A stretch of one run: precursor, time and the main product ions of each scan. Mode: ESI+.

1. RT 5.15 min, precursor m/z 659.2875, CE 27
#1 {89.059, 14}
#2 {133.085, 20}
#3 {659.283, 999}

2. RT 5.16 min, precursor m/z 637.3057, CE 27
#1 {337.021, 50}
#2 {393.083, 93}
#3 {469.115, 72}
#4 {525.176, 461}
#5 {581.239, 999}
#6 {637.301, 161}

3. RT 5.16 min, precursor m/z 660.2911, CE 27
#1 {85.957, 13}
#2 {89.059, 11}
#3 {133.085, 18}
#4 {195.114, 11}
#5 {225.082, 12}
#6 {407.759, 12}
#7 {442.180, 11}
#8 {507.792, 11}
#9 {552.706, 11}
#10 {660.286, 999}

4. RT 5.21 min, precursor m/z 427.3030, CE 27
#1 {324.324, 19}
#2 {427.300, 999}

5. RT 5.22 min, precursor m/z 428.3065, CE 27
#1 {85.028, 999}
#2 {267.266, 54}
#3 {369.297, 227}
#4 {428.303, 461}

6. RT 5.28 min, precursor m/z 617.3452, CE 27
#1 {131.984, 97}
#2 {181.140, 108}
#3 {233.797, 103}
#4 {329.027, 111}
#5 {406.290, 133}
#6 {411.777, 104}
#7 {482.928, 139}
#8 {544.952, 122}
#9 {617.339, 999}

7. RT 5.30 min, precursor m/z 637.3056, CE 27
#1 {148.848, 47}
#2 {306.850, 82}
#3 {393.084, 73}
#4 {469.114, 67}
#5 {525.176, 454}
#6 {581.239, 999}
#7 {637.302, 158}

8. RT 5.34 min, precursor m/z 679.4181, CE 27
#1 {75.489, 29}
#2 {75.492, 15}
#3 {173.498, 21}
#4 {184.072, 16}
#5 {679.413, 999}

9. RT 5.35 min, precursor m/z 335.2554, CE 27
#1 {84.080, 27}
#2 {88.104, 24}
#3 {118.074, 22}
#4 {132.857, 24}
#5 {220.877, 29}
#6 {266.239, 26}
#7 {297.831, 26}
#8 {335.253, 999}

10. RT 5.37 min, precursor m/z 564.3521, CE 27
#1 {89.059, 8}
#2 {434.286, 11}
#3 {546.337, 24}
#4 {564.348, 999}

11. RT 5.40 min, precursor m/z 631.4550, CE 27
#1 {179.951, 15}
#2 {319.221, 47}
#3 {335.217, 112}
#4 {337.233, 18}
#5 {353.227, 53}
#6 {406.206, 19}
#7 {408.364, 19}
#8 {563.346, 113}
#9 {613.439, 70}
#10 {631.449, 999}

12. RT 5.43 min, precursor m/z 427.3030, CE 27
#1 {85.028, 7}
#2 {165.090, 13}
#3 {324.324, 36}
#4 {427.300, 999}

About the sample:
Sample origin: Helicoverpa armigera
MS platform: Thermo Fusion Tribrid Orbitrap
Time: early response (0.5-6 h)
Medium: artificial diet
Method: positive mode
Material: whole larvae
Treatment: artificial diet (control)
Sample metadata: sample source: Early
Project: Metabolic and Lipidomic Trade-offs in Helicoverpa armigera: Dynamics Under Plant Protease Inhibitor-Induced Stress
